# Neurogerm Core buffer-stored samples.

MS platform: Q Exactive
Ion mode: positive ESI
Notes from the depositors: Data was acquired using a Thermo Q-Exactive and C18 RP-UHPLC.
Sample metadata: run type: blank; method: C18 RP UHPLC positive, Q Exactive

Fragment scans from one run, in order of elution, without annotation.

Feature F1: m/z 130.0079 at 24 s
{87.0041 1000; 113.9637 344; 84.0808 309; 97.0076 269; 96.0093 123; 125.9609 81; 60.0560 79; 120.0235 72; 88.9526 71; 107.9503 65; 77.9988 64; 86.0065 50; 84.0445 39; 71.9295 37; 111.9682 34; 89.9400 34; 71.0605 24; 70.9421 24}

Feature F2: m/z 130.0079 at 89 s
{87.0041 1000; 84.0808 365; 113.9637 349; 97.0076 338; 96.0093 139; 88.9526 109; 125.9610 100; 120.0236 93; 60.0560 85; 107.9504 66; 77.9989 56; 86.0065 55; 71.9295 51; 78.9972 46; 84.0444 42; 111.9683 40; 89.9399 35; 72.9375 27}

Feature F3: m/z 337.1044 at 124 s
{337.1036 1000; 80.9479 107; 249.1463 75; 173.0798 71; 330.9423 68; 64.9777 59}

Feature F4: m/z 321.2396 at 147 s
{321.2405 1000; 219.0630 57; 256.2673 45; 148.8959 44; 274.3248 44; 260.2258 44; 176.9158 43; 152.1851 41; 118.0950 41}

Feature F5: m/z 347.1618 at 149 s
{347.1591 1000; 90.9766 144; 174.1265 36; 281.0984 19; 64.9774 17; 240.1074 17; 265.7930 17; 158.0770 16}

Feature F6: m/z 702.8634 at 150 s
{226.9514 1000; 158.9640 568; 90.9766 523; 362.9261 143; 294.9380 49; 80.9479 23}

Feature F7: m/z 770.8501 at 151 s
{226.9516 1000; 158.9642 523; 90.9765 477; 362.9283 119; 216.9232 32; 430.9152 27; 294.9382 21; 649.3426 21}

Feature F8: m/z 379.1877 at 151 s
{379.1879 1000; 107.9669 223; 90.9766 199; 158.9639 111; 226.9504 23; 89.0600 19; 143.0409 19}

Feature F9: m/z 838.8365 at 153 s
{226.9514 1000; 158.9641 529; 90.9766 419; 362.9270 143; 430.9133 134; 294.9377 35; 259.0271 23; 216.9234 22; 115.8853 22; 155.0709 21; 526.7428 21; 170.8849 21; 81.0565 20}

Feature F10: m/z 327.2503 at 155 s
{327.2480 1000; 95.0159 621; 286.3102 157; 310.3063 122; 82.9452 71; 90.9766 70; 95.0854 51; 293.2489 48; 118.1004 43; 219.2730 35; 77.0057 33}

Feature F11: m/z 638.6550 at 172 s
{310.3087 1000; 309.3247 360; 327.3373 265; 593.5980 118; 311.3140 115; 129.9876 62; 310.3401 40; 298.7688 30; 469.9117 29; 558.1695 29; 158.9635 27; 167.9545 25; 110.8547 24; 99.9998 23}

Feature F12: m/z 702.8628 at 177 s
{226.9517 1000; 158.9641 623; 90.9766 476; 362.9269 140; 294.9377 52; 129.9876 41; 318.9608 39; 242.0546 37; 367.0591 34; 580.3921 34}

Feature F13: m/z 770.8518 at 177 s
{226.9510 1000; 158.9642 542; 90.9763 412; 362.9282 221; 117.8843 60; 196.1772 55; 68.0448 55; 129.0740 52; 59.0497 51; 65.9952 42}

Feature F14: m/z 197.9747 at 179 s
{62.9821 1000; 129.9875 812; 90.9765 57; 158.1537 42; 93.1119 24}

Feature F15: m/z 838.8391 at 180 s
{226.9514 1000; 158.9645 536; 90.9765 273; 362.9263 133; 430.9163 109; 495.9243 78; 572.9375 77; 294.8580 65; 774.4077 61; 464.0918 59; 511.3009 58; 511.7174 57; 274.1746 56; 119.9245 55; 125.0675 55; 83.9798 52}

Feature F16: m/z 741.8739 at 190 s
{265.9620 1000; 226.9517 859; 129.9877 826; 90.9765 506; 158.9640 445; 197.9746 98; 62.9822 58; 344.6984 58; 488.7941 57; 688.6052 56; 402.3014 49; 530.4785 48; 122.8661 48; 233.9678 46}

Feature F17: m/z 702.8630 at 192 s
{226.9516 1000; 158.9641 597; 90.9766 469; 362.9268 162; 610.2402 22}

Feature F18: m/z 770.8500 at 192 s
{226.9515 1000; 158.9641 583; 90.9766 418; 362.9265 182; 430.9132 37; 294.9403 30; 283.1546 27; 314.7046 27; 354.9458 26; 542.4878 24; 77.9162 23}

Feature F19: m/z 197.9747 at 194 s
{129.9876 1000; 62.9821 904; 90.9764 43; 130.9915 31; 98.0779 27}

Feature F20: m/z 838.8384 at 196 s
{226.9518 1000; 158.9640 531; 90.9765 301; 362.9269 171; 430.9128 74; 201.8864 35; 708.1434 34; 294.9361 33}

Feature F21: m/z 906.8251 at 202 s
{226.9516 1000; 158.9641 387; 90.9765 384; 362.9256 216; 430.9120 82; 367.4516 54; 753.6830 49; 305.8011 46; 621.2493 45; 457.0029 44; 144.9646 44; 436.8625 44; 508.2662 42; 252.0398 41; 408.2688 41; 159.0656 37}

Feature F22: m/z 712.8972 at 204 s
{129.9876 1000; 265.9617 667; 304.9725 309; 226.9510 292; 158.9639 148; 197.9745 134; 90.9765 105; 62.9821 92; 236.9866 89; 467.5445 71; 88.0797 51; 52.9040 47}

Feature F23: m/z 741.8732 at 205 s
{265.9619 1000; 129.9876 973; 226.9514 870; 90.9766 549; 158.9640 540; 197.9754 221; 62.9820 73; 401.9406 50; 449.7593 47; 311.7728 46; 362.4223 44; 464.4807 42}

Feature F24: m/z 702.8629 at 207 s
{226.9516 1000; 158.9641 644; 90.9766 551; 362.9261 146; 294.9388 27; 430.9131 22}

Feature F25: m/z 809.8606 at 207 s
{265.9620 1000; 226.9515 837; 129.9876 766; 90.9767 452; 158.9643 449; 197.9748 193; 362.9274 80; 401.9374 78; 547.1102 59; 62.9821 59; 64.9368 38}

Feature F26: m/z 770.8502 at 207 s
{226.9515 1000; 158.9642 492; 90.9767 411; 362.9266 112; 430.9152 38; 366.4378 24; 676.3533 22}

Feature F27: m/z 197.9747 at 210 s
{62.9821 1000; 129.9875 911; 90.9763 42; 180.1369 42}

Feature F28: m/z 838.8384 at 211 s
{226.9516 1000; 158.9641 569; 90.9767 392; 362.9259 171; 430.9157 61; 226.9723 55; 664.8087 36; 770.2166 34; 427.0552 32}

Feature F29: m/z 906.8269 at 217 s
{226.9516 1000; 158.9642 459; 90.9767 361; 362.9273 188; 430.9153 123; 372.7526 46; 124.0615 40; 169.8779 40; 472.7257 39; 491.5086 37; 271.3023 36; 75.0552 34}

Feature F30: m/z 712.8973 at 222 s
{129.9875 1000; 265.9624 727; 90.9766 325; 304.9738 227; 226.9517 91; 158.9641 87; 197.9758 78; 605.9584 62; 317.1264 61; 455.9227 60; 581.8256 58; 369.1554 57; 455.9892 57; 350.8976 56; 422.1480 56; 93.9457 55; 94.0807 49}
